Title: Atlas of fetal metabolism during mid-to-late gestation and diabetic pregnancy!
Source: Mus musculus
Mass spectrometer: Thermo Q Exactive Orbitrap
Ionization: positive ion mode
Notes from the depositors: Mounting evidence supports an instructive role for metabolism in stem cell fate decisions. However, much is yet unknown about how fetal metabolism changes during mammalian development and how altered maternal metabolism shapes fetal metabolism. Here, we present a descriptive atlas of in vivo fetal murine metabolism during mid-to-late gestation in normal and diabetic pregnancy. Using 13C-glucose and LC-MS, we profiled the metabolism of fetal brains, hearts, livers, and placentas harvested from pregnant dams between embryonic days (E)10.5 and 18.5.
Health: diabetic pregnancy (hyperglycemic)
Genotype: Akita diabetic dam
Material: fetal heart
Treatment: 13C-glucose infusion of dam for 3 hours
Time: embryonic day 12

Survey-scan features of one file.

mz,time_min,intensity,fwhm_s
746.6623,16.86,1.0e4,21
414.7441,16.86,8.2e3,14
806.6630,16.86,8.0e3,34
928.6024,16.86,7.8e3,21
844.6203,16.86,7.4e3,14
562.7236,16.86,7.2e3,14
866.6011,16.86,6.6e3,14
184.0730,16.86,6.3e3,181
177.0857,16.86,5.1e3,64
276.8312,16.92,8.4e4,28
232.8415,16.92,5.0e4,24
338.8314,16.92,4.4e4,24
376.7873,16.92,4.3e4,24
314.7869,16.92,3.8e4,24
278.8294,16.92,2.6e4,24
438.7877,16.92,2.4e4,24
240.8861,16.92,2.4e4,56
378.7851,16.92,2.0e4,24
354.7793,16.92,1.8e4,45
476.7436,16.92,1.8e4,21
462.7677,16.92,1.4e4,42
316.7850,16.92,1.4e4,21
234.8397,16.92,1.4e4,45
420.7512,16.92,1.3e4,45
662.6798,16.92,1.2e4,14
524.7679,16.92,1.0e4,38
400.7679,16.92,1.0e4,17
722.6804,16.92,9.2e3,14
760.6370,16.92,9.1e3,14
682.6629,16.92,8.0e3,14
478.7415,16.92,7.9e3,14
440.7856,16.92,6.8e3,14
89.0714,16.92,5.0e3,348
224.1282,16.92,4.5e3,46
172.1694,16.92,4.4e3,157
340.8303,16.97,1.9e4,42
320.8364,16.97,1.7e4,24
254.8648,16.97,1.6e4,24
332.7885,16.97,1.2e4,21
336.8100,16.97,9.4e3,17
216.9092,16.97,8.6e3,24
360.8284,16.97,8.0e3,28
520.6964,16.97,6.0e3,14
376.8026,16.97,5.9e3,14
157.9795,16.97,5.7e3,35
252.8410,16.97,5.6e3,14
242.8844,16.97,5.6e3,21
221.0739,16.97,4.4e3,43
89.1078,17.03,7.1e4,220
250.8431,17.03,2.5e4,24
172.9193,17.03,2.2e4,35
316.8148,17.03,2.2e4,28
356.8056,17.03,1.0e4,28
438.7518,17.03,9.8e3,24
212.8518,17.03,8.5e3,21
282.8804,17.03,7.1e3,21
332.8415,17.03,5.8e3,14
234.8336,17.03,5.8e3,14
151.0866,17.03,4.6e3,64
194.8769,17.09,3.5e4,32
238.8909,17.09,2.1e4,31
152.9201,17.09,1.4e4,28
174.8959,17.09,1.3e4,32
274.8580,17.09,1.1e4,24
422.7774,17.09,1.1e4,35
516.8429,17.09,8.4e3,18
304.8623,17.09,8.3e3,31
212.9117,17.09,7.2e3,24
371.9890,17.09,6.0e3,14
344.8544,17.09,6.0e3,21
235.9031,17.09,5.8e3,18
318.8139,17.09,5.2e3,14
274.8257,17.09,5.0e3,18
398.8153,17.09,5.0e3,14
234.8696,17.15,4.4e4,32
212.0118,17.15,1.9e4,60
196.8782,17.15,1.6e4,32
137.9803,17.15,1.3e4,74
258.8841,17.15,1.2e4,28
500.8692,17.15,9.3e3,32
406.8030,17.15,8.9e3,35
316.8681,17.15,7.7e3,21
244.9249,17.15,7.4e3,42
212.9407,17.15,7.3e3,36
218.8597,17.15,6.0e3,18
119.0857,17.15,4.7e3,79
156.9454,17.21,3.1e4,46
212.1293,17.21,2.9e4,32
300.8409,17.21,2.7e4,32
153.9577,17.21,2.1e4,81
222.9170,17.21,2.1e4,32
234.9226,17.21,1.2e4,39
211.9570,17.21,1.1e4,43
394.8451,17.21,9.3e3,22
200.9352,17.21,9.1e3,74
152.9237,17.21,9.0e3,39
266.9069,17.21,9.0e3,32
228.0065,17.21,8.6e3,46
235.9567,17.21,8.4e3,50
312.0251,17.21,8.1e3,32
196.9378,17.21,7.1e3,32
356.0149,17.21,6.1e3,29
218.1025,17.21,5.5e3,49
118.1005,17.21,4.3e3,57
218.8955,17.27,6.6e4,43
178.9029,17.27,4.9e4,43
209.0687,17.27,4.5e4,64
250.8913,17.27,3.4e4,36
284.8669,17.27,2.8e4,43
202.9178,17.27,2.2e4,36
158.9220,17.27,2.0e4,39
219.9293,17.27,2.0e4,39
180.9040,17.27,1.9e4,39
136.9462,17.27,1.5e4,39
142.0265,17.27,1.4e4,74
242.9101,17.27,1.3e4,36
112.9315,17.27,1.2e4,70
312.8995,17.27,1.2e4,50
289.9337,17.27,1.1e4,94
290.9178,17.27,8.3e3,43
278.9118,17.27,7.7e3,32
434.8674,17.27,6.7e3,36
300.8941,17.27,6.4e3,22
390.8294,17.27,6.2e3,32
202.8859,17.27,5.9e3,29
296.8848,17.27,5.8e3,29
396.8741,17.27,5.7e3,29
322.9025,17.27,5.7e3,61
204.9157,17.27,5.6e3,18
242.8779,17.27,5.4e3,25
182.9490,17.27,5.1e3,32
454.8125,17.27,5.0e3,18
220.8970,17.27,4.8e3,29
145.9308,17.27,4.7e3,25
200.1281,17.27,4.6e3,111
222.9654,17.27,4.4e3,36
356.8890,17.33,1.0e4,50
438.8387,17.33,9.3e3,126
390.8769,17.33,7.9e3,83
288.1953,17.33,5.0e3,60
344.8833,17.33,4.7e3,14
374.8916,17.33,4.4e3,14
113.0600,17.33,4.3e3,32
378.8731,17.39,1.1e4,192
226.9040,17.45,4.2e3,58
150.0266,17.45,4.1e3,157
168.9460,17.51,8.6e4,147
212.1051,17.51,2.5e4,180
296.9175,17.51,1.1e4,101
484.8946,17.51,7.4e3,122
508.0014,17.51,4.9e3,72
367.9109,17.51,4.9e3,22
118.0727,17.51,4.2e3,61
163.0753,17.51,4.1e3,29
268.8930,17.57,3.2e4,199
212.0631,17.57,2.9e4,50
206.9434,17.57,1.6e4,279
128.9536,17.63,1.6e5,223
257.1519,17.63,1.3e4,54
180.9639,17.63,1.0e4,292
106.9719,17.63,8.7e3,313
292.9076,17.63,7.3e3,154
362.0226,17.63,5.4e3,111
358.9179,17.63,4.4e3,25
140.9714,17.69,4.7e4,330
226.9362,17.69,1.7e4,195
262.9380,17.69,1.1e4,334
274.9358,17.69,8.3e3,79
133.0972,17.69,8.1e3,175
284.9199,17.69,6.1e3,285
354.0350,17.69,6.1e3,309
188.9415,17.69,5.7e3,195
122.9700,17.69,4.6e3,65
99.0557,17.69,4.5e3,126
169.0858,17.69,4.1e3,61
147.1127,17.69,4.0e3,125
202.9215,17.75,9.2e4,337
142.9480,17.75,4.6e4,258
186.9440,17.75,3.9e4,337
164.9300,17.75,3.0e4,192
234.9175,17.75,2.1e4,104
422.8635,17.75,1.2e4,216
239.9320,17.75,9.5e3,320
186.9118,17.75,8.2e3,86
180.9394,17.75,8.1e3,323
395.9980,17.75,5.3e3,247
175.1189,17.75,5.3e3,107
298.9217,17.75,5.2e3,122
156.9806,17.75,4.4e3,39
121.9732,17.75,4.4e3,104
218.9485,17.81,3.1e4,327
238.8982,17.81,6.5e3,184
297.7018,17.81,5.1e3,47
198.0073,17.81,4.8e3,22
318.9002,17.86,7.0e3,61
281.9451,17.86,5.0e3,309
458.8852,17.86,4.6e3,205
250.9329,17.92,9.0e3,313
306.9279,17.92,8.0e3,337
328.9097,17.92,6.0e3,275
203.9556,17.99,4.8e4,337
198.1235,17.99,5.4e3,164
140.9590,17.99,4.4e3,43
182.0289,17.99,4.3e3,25
187.0964,18.05,4.6e3,125
195.9740,18.11,5.1e3,188
120.9724,18.17,3.3e4,337
228.9508,18.17,1.5e4,334
184.9612,18.17,1.3e4,327
340.0408,18.17,8.3e3,230
220.9251,18.17,8.0e3,233
201.9729,18.17,4.5e3,36
204.1596,18.17,4.3e3,90
362.8972,18.23,1.3e4,323
216.1595,18.23,4.8e3,178
288.2528,18.23,4.6e3,168
187.9448,18.23,4.6e3,167
191.1103,18.23,4.1e3,68
142.9386,18.23,4.1e3,76
296.9256,18.29,3.3e4,340
198.9617,18.29,6.9e3,320
223.9541,18.29,6.4e3,219
302.8686,18.29,4.8e3,79
257.9323,18.29,4.3e3,129
462.8570,18.29,4.1e3,25
406.8870,18.35,1.1e4,310
280.9110,18.35,7.0e3,323
258.9283,18.35,4.4e3,76
163.0327,18.41,8.8e3,340
212.0706,18.41,8.5e3,33
384.9049,18.41,7.6e3,336
212.1161,18.41,7.4e3,118
240.9186,18.41,6.8e3,323
179.0104,18.41,6.3e3,326
174.1488,18.41,4.2e3,83
217.9498,18.46,1.6e4,320
79.0241,18.46,4.8e3,43
161.0500,18.59,6.2e3,323
79.0241,18.59,5.0e3,72
379.8977,18.64,4.3e3,241
199.9900,18.64,4.2e3,36
278.9276,18.71,7.8e3,316
201.9728,18.71,5.1e3,106
340.0284,18.71,4.5e3,40
180.0443,18.77,3.2e4,364
340.9152,18.77,2.3e4,340
212.0641,18.77,2.3e4,43
300.9228,18.83,1.6e4,339
178.9561,18.83,5.2e3,277
198.9055,18.83,4.4e3,100
322.9035,18.83,4.4e3,36
192.1594,18.83,4.1e3,53
274.9590,18.94,9.3e3,329
316.9907,18.94,5.2e3,298
288.1953,18.94,5.0e3,57
130.9329,18.94,4.2e3,51
118.0501,18.94,4.2e3,75
188.0918,18.94,4.1e3,18
200.9506,19.01,6.6e3,309
113.0712,19.01,4.7e3,177
352.9374,19.01,4.4e3,89
143.0395,19.06,1.5e5,355
212.0602,19.06,3.3e4,28
405.1990,19.06,4.9e3,129
218.9840,19.12,1.4e4,320
126.0526,19.12,6.8e3,288
343.8944,19.12,5.9e3,305
212.0709,19.30,4.2e3,25
275.9407,19.36,7.2e3,309
212.0638,19.42,2.6e4,39
240.0477,19.42,1.0e4,360
271.1428,19.42,6.3e3,32
200.1281,19.42,4.9e3,195
212.1780,19.48,2.2e4,160
180.0027,19.48,1.2e4,302
244.1174,19.48,4.3e3,42
212.0529,19.54,1.2e4,111
212.1363,19.54,9.9e3,164
253.9667,19.54,5.6e3,292
199.9899,19.54,5.0e3,52
188.0918,19.54,4.3e3,77
340.0285,19.54,4.1e3,21
319.9292,19.59,5.9e3,305
212.1316,19.65,2.1e4,21
188.1756,19.65,1.4e4,87
223.9798,19.65,7.7e3,316
359.9211,19.65,6.5e3,309
180.0865,19.65,5.6e3,327
177.0857,19.65,4.9e3,273
99.0557,19.65,4.8e3,94
258.9283,19.65,4.2e3,43
128.0707,19.65,4.2e3,129
432.8867,19.65,4.1e3,28
273.9597,19.71,7.6e4,339
538.8393,19.77,6.4e3,295
419.8918,19.77,5.6e3,281
174.1488,19.77,5.0e3,80
149.0597,19.77,4.7e3,85
219.9826,19.83,4.6e4,340
165.0674,19.83,8.8e3,330
360.9017,19.83,7.3e3,295
437.8971,19.83,5.6e3,284
79.0031,19.83,4.9e3,42
257.9672,19.89,1.0e4,342
335.9065,19.89,9.3e3,309
212.1278,20.00,3.6e4,138
79.0294,20.00,9.6e3,247
102.0133,20.00,7.4e3,347
123.0072,20.00,4.2e3,102
198.0009,20.06,5.2e4,343
196.9668,20.06,2.1e4,326
79.0148,20.06,5.5e3,31
331.9438,20.06,5.5e3,248
162.1123,20.06,4.4e3,45
226.1592,20.06,4.2e3,63
370.2330,20.06,4.2e3,28
136.9462,20.06,4.0e3,48
212.1054,20.12,2.9e4,130
144.0429,20.17,6.8e3,341
259.9626,20.17,5.4e3,284
352.9709,20.17,4.7e3,237
187.1076,20.17,4.0e3,41
251.9778,20.23,2.7e4,336
134.0633,20.23,4.5e3,28
352.9374,20.29,5.0e3,104
299.9563,20.29,4.4e3,212
203.0064,20.35,8.6e3,320
220.1775,20.35,4.6e3,184
258.9282,20.35,4.2e3,135
199.9961,20.41,1.7e4,326
338.8939,20.41,4.9e3,298
294.0247,20.46,9.3e3,315
79.0301,20.46,6.6e3,31
352.9199,20.46,4.6e3,197
212.1752,20.52,1.9e4,38
211.9569,20.52,4.7e3,52
274.9436,20.58,2.8e4,339
298.9218,20.58,4.3e3,17
129.0911,20.63,5.5e3,302
101.0601,20.63,4.9e3,223
189.1227,20.63,4.1e3,135
142.0055,20.70,3.1e4,330
162.0705,20.70,1.2e4,344
116.1072,20.70,4.2e3,69
332.0531,20.75,6.1e3,269
355.9459,20.75,4.7e3,263
150.0266,20.75,4.6e3,69
199.9900,20.75,4.0e3,35
187.1329,20.75,4.0e3,45
212.1785,20.87,2.4e4,35
174.9470,20.87,7.7e3,309
275.9563,20.87,5.4e3,295
222.9460,20.92,1.1e4,323
156.9905,20.92,5.7e3,327
274.9056,20.92,5.7e3,259
274.9935,20.98,3.2e4,335
212.0640,20.98,2.5e4,24
166.0643,20.98,1.0e4,354
325.9600,20.98,6.3e3,273
251.9929,20.98,5.4e3,233
195.9827,21.04,5.1e4,326
212.1261,21.04,3.1e4,63
145.0188,21.04,1.8e4,351
199.9800,21.04,1.5e4,301
123.0073,21.10,4.2e3,45
260.9971,21.16,2.0e4,305
256.9755,21.16,7.0e3,295
197.0168,21.21,1.0e5,326
164.0668,21.21,6.4e4,368
212.0609,21.21,3.6e4,90
203.9934,21.21,7.9e3,305
212.0125,21.27,2.6e4,83
178.9686,21.27,2.2e4,312
321.9122,21.27,8.8e3,297
215.1022,21.27,5.4e3,301
239.0139,21.27,5.0e3,45
100.0397,21.27,4.3e3,104
284.1699,21.27,4.2e3,24
214.9392,21.33,8.7e3,323
125.0380,21.33,7.1e3,341
192.9576,21.33,4.6e3,191
215.1574,21.33,4.1e3,21
124.0970,21.39,2.2e4,827
212.1770,21.45,2.4e4,80
304.9865,21.45,8.6e3,295
271.0899,21.45,7.9e3,291
403.9372,21.45,6.2e3,284
124.0040,21.45,4.5e3,288
419.9146,21.50,1.1e4,298
140.0211,21.50,9.2e3,355
79.0405,21.50,7.3e3,355
260.9428,21.50,7.0e3,288
176.1280,21.50,4.4e3,45
113.0712,21.50,4.2e3,69
277.9571,21.56,1.5e4,321
212.0742,21.56,9.0e3,70
155.9901,21.56,8.5e3,319
212.1207,21.56,7.4e3,59
219.9709,21.62,1.8e4,298
162.0452,21.62,7.7e3,233
